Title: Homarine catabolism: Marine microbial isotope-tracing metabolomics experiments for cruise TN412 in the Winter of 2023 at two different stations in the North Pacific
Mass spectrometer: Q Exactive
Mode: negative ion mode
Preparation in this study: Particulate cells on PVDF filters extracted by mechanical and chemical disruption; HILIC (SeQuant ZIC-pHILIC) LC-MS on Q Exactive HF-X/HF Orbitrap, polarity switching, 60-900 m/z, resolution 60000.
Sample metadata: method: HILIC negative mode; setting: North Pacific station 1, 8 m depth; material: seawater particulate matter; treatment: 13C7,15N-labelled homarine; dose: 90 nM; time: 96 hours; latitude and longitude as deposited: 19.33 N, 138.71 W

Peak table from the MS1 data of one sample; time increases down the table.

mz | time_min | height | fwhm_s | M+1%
225.089 | 19.81 | 6.9e4 | 50 | -
129.030 | 19.81 | 4.4e4 | 16 | -
193.973 | 19.82 | 7.1e4 | 108 | -
149.035 | 19.82 | 4.1e4 | 19 | -
110.035 | 19.84 | 4.3e5 | 8 | -
146.072 | 19.84 | 1.6e5 | 133 | -
108.056 | 19.84 | 1.6e5 | 7 | -
113.035 | 19.84 | 1.4e5 | 21 | -
112.039 | 19.84 | 8.4e4 | 42 | -
169.051 | 19.84 | 7.6e4 | 9 | -
119.035 | 19.84 | 6.3e4 | 57 | -
115.050 | 19.84 | 5.5e4 | 10 | -
158.055 | 19.84 | 4.9e4 | 5 | -
84.044 | 19.84 | 4.8e4 | 19 | -
237.089 | 19.84 | 4.6e4 | 15 | -
189.041 | 19.84 | 4.6e4 | 7 | -
108.044 | 19.84 | 4.2e4 | 21 | -
198.956 | 19.87 | 6.2e4 | 33 | -
148.062 | 19.87 | 5.2e4 | 24 | -
178.915 | 19.87 | 4.5e4 | 13 | -
229.085 | 19.87 | 4.5e4 | 13 | -
115.075 | 19.89 | 2.1e5 | 149 | -
61.027 | 19.93 | 7.2e4 | 23 | -
123.067 | 19.93 | 5.0e4 | 7 | -
151.039 | 19.93 | 4.5e4 | 17 | -
192.972 | 19.95 | 2.1e5 | 467 | -
61.017 | 19.95 | 1.8e5 | 19 | -
158.046 | 19.96 | 9.1e4 | 23 | -
176.082 | 19.96 | 6.5e4 | 52 | -
147.056 | 19.96 | 5.8e4 | 33 | -
226.073 | 19.96 | 5.6e4 | 26 | -
188.094 | 19.96 | 5.4e4 | 13 | -
312.897 | 19.96 | 4.9e4 | 17 | -
162.030 | 19.96 | 4.3e4 | 13 | -
118.040 | 19.98 | 4.4e5 | 64 | -
130.040 | 19.98 | 4.2e5 | 51 | -
159.067 | 19.98 | 3.8e5 | 44 | -
157.051 | 19.98 | 3.3e5 | 64 | -
171.067 | 19.98 | 2.9e5 | 59 | -
144.056 | 19.98 | 1.8e5 | 22 | -
160.051 | 19.98 | 1.8e5 | 57 | -
99.019 | 19.98 | 1.7e5 | 30 | -
172.062 | 19.98 | 1.5e5 | 43 | -
135.055 | 19.98 | 1.5e5 | 23 | -
134.071 | 19.98 | 1.4e5 | 31 | -
173.046 | 19.98 | 1.3e5 | 29 | -
201.078 | 19.98 | 1.2e5 | 32 | -
216.089 | 19.98 | 1.2e5 | 30 | -
174.067 | 19.98 | 1.1e5 | 20 | -
188.057 | 19.98 | 9.8e4 | 23 | -
156.056 | 19.98 | 8.7e4 | 34 | -
115.029 | 19.98 | 8.5e4 | 52 | -
203.093 | 19.98 | 7.5e4 | 28 | -
142.040 | 19.98 | 7.4e4 | 52 | -
191.093 | 19.98 | 7.4e4 | 35 | -
204.089 | 19.98 | 6.4e4 | 62 | -
185.046 | 19.98 | 5.7e4 | 39 | -
115.014 | 19.98 | 5.4e4 | 48 | -
230.955 | 19.98 | 4.8e4 | 57 | -
116.034 | 19.98 | 4.5e4 | 21 | -
211.073 | 19.98 | 4.1e4 | 18 | -
133.051 | 19.99 | 3.7e5 | 102 | -
61.002 | 19.99 | 2.6e5 | 8 | -
117.020 | 19.99 | 1.0e5 | 7 | -
184.062 | 19.99 | 9.0e4 | 35 | -
165.078 | 19.99 | 8.8e4 | 33 | -
183.067 | 19.99 | 7.7e4 | 44 | -
162.078 | 19.99 | 7.3e4 | 89 | -
190.062 | 19.99 | 6.0e4 | 24 | -
155.036 | 19.99 | 5.3e4 | 48 | -
230.105 | 19.99 | 5.3e4 | 32 | -
255.100 | 19.99 | 4.9e4 | 12 | -
141.030 | 19.99 | 4.7e4 | 7 | -
184.938 | 19.99 | 4.1e4 | 7 | -
249.971 | 20.01 | 5.2e4 | 12 | -
199.073 | 20.01 | 4.5e4 | 41 | -
311.897 | 20.02 | 1.1e5 | 25 | -
87.044 | 20.04 | 2.2e5 | 79 | -
133.040 | 20.04 | 1.7e5 | 63 | -
198.078 | 20.04 | 1.3e5 | 30 | -
161.083 | 20.04 | 8.6e4 | 48 | -
117.045 | 20.04 | 7.4e4 | 47 | -
210.078 | 20.04 | 7.1e4 | 53 | -
207.088 | 20.04 | 4.8e4 | 6 | -
194.905 | 20.04 | 4.2e4 | 12 | -
137.035 | 20.06 | 2.1e5 | 52 | -
173.083 | 20.06 | 1.2e5 | 35 | -
174.078 | 20.06 | 8.6e4 | 31 | -
311.398 | 20.06 | 6.8e4 | 66 | -
200.094 | 20.06 | 6.4e4 | 63 | -
108.044 | 20.06 | 6.3e4 | 17 | -
129.030 | 20.06 | 5.2e4 | 8 | -
96.044 | 20.06 | 4.4e4 | 17 | -
242.105 | 20.06 | 4.3e4 | 6 | -
61.115 | 20.07 | 1.8e5 | 10 | -
180.077 | 20.07 | 5.6e4 | 77 | -
243.100 | 20.07 | 4.8e4 | 18 | -
218.068 | 20.07 | 4.7e4 | 15 | -
186.078 | 20.09 | 2.0e5 | 171 | -
95.060 | 20.09 | 5.9e4 | 94 | -
128.034 | 20.09 | 4.7e4 | 9 | -
61.037 | 20.09 | 4.3e4 | 6 | -
242.933 | 20.09 | 4.3e4 | 32 | -
212.876 | 20.09 | 4.1e4 | 7 | -
61.002 | 20.10 | 1.9e5 | 4 | -
312.398 | 20.12 | 6.6e4 | 30 | -
85.040 | 20.12 | 4.8e4 | 52 | -
87.019 | 20.12 | 4.2e4 | 24 | -
160.062 | 20.13 | 8.8e4 | 18 | -
221.943 | 20.13 | 4.8e4 | 17 | -
158.963 | 20.13 | 4.6e4 | 12 | -
256.923 | 20.16 | 4.8e4 | 10 | -
283.630 | 20.16 | 4.7e4 | 70 | -
119.060 | 20.18 | 1.0e5 | 19 | -
117.019 | 20.18 | 1.0e5 | 6 | -
176.057 | 20.18 | 7.4e4 | 5 | -
72.992 | 20.18 | 6.5e4 | 46 | -
97.003 | 20.18 | 5.3e4 | 38 | -
147.056 | 20.18 | 4.8e4 | 30 | -
93.018 | 20.18 | 4.4e4 | 16 | -
229.084 | 20.18 | 4.4e4 | 18 | -
135.982 | 20.18 | 4.1e4 | 20 | -
150.066 | 20.19 | 3.8e5 | 53 | -
149.046 | 20.19 | 2.5e5 | 62 | -
138.066 | 20.19 | 2.4e5 | 29 | -
113.035 | 20.19 | 1.3e5 | 17 | -
107.037 | 20.19 | 9.4e4 | 32 | -
200.057 | 20.19 | 7.9e4 | 62 | -
116.034 | 20.19 | 4.4e4 | 18 | -
217.073 | 20.22 | 6.0e4 | 5 | -
171.138 | 20.22 | 4.4e4 | 11 | -
243.100 | 20.22 | 4.2e4 | 10 | -
61.036 | 20.26 | 7.5e4 | 179 | -
61.004 | 20.27 | 6.5e4 | 14 | -
61.027 | 20.29 | 5.4e4 | 9 | -
162.030 | 20.29 | 5.1e4 | 19 | -
263.912 | 20.29 | 5.1e4 | 19 | -
239.105 | 20.29 | 4.6e4 | 18 | -
208.949 | 20.29 | 4.1e4 | 26 | -
61.017 | 20.30 | 1.8e5 | 7 | -
135.030 | 20.30 | 1.0e5 | 19 | -
135.019 | 20.30 | 5.6e4 | 100 | -
203.057 | 20.30 | 5.3e4 | 12 | -
151.039 | 20.30 | 5.2e4 | 46 | -
139.937 | 20.30 | 4.4e4 | 6 | -
108.039 | 20.32 | 9.1e4 | 14 | -
61.005 | 20.32 | 6.4e4 | 19 | -
146.046 | 20.32 | 4.8e4 | 26 | -
212.018 | 20.32 | 4.6e4 | 11 | -
76.987 | 20.33 | 4.3e5 | 4 | -
177.078 | 20.33 | 1.8e5 | 64 | -
96.056 | 20.33 | 1.4e5 | 57 | -
94.004 | 20.33 | 1.1e5 | 9 | -
117.020 | 20.33 | 9.0e4 | 16 | -
220.938 | 20.33 | 5.5e4 | 71 | -
112.051 | 20.33 | 4.8e4 | 7 | -
207.088 | 20.33 | 4.7e4 | 19 | -
141.030 | 20.33 | 4.6e4 | 35 | -
128.034 | 20.33 | 4.4e4 | 14 | -
249.971 | 20.33 | 4.4e4 | 9 | -
121.059 | 20.33 | 4.3e4 | 7 | -
61.017 | 20.35 | 9.9e4 | 8 | -
79.029 | 20.35 | 8.7e4 | 31 | -
193.073 | 20.36 | 8.7e4 | 9 | -
157.011 | 20.36 | 4.3e4 | 24 | -
126.019 | 20.36 | 4.3e4 | 9 | -
148.062 | 20.36 | 4.2e4 | 14 | -
172.051 | 20.38 | 6.6e4 | 26 | -
131.043 | 20.38 | 4.4e4 | 13 | -
118.004 | 20.38 | 4.1e4 | 26 | -
111.936 | 20.39 | 4.2e4 | 14 | -
115.050 | 20.39 | 4.2e4 | 23 | -
61.027 | 20.41 | 7.5e4 | 74 | -
116.024 | 20.43 | 1.9e5 | 65 | -
89.013 | 20.43 | 1.8e5 | 101 | -
149.035 | 20.43 | 5.3e4 | 23 | -
101.035 | 20.43 | 4.7e4 | 40 | -
129.055 | 20.43 | 4.5e4 | 21 | -
93.028 | 20.43 | 4.3e4 | 11 | -
91.021 | 20.44 | 1.7e5 | 183 | -
61.001 | 20.46 | 3.2e5 | 10 | -
76.990 | 20.47 | 4.2e5 | 122 | -
221.445 | 20.47 | 4.1e4 | 12 | -
249.971 | 20.49 | 4.6e4 | 8 | -
61.037 | 20.49 | 4.3e4 | 11 | -
137.054 | 20.50 | 4.9e4 | 66 | -
78.918 | 20.50 | 4.4e4 | 74 | -
220.945 | 20.52 | 6.3e4 | 57 | -
102.055 | 20.52 | 4.1e4 | 8 | -
123.030 | 20.55 | 6.7e4 | 57 | -
146.024 | 20.55 | 5.0e4 | 14 | -
137.940 | 20.56 | 1.9e5 | 47 | -
256.424 | 20.58 | 5.8e4 | 13 | -
312.896 | 20.58 | 4.5e4 | 16 | -
242.933 | 20.60 | 5.4e4 | 9 | -
168.041 | 20.63 | 5.4e4 | 9 | -
76.987 | 20.64 | 2.1e5 | 6 | -
135.982 | 20.66 | 4.5e4 | 15 | -
212.018 | 20.66 | 4.5e4 | 18 | -
94.980 | 20.67 | 4.2e5 | 67 | -
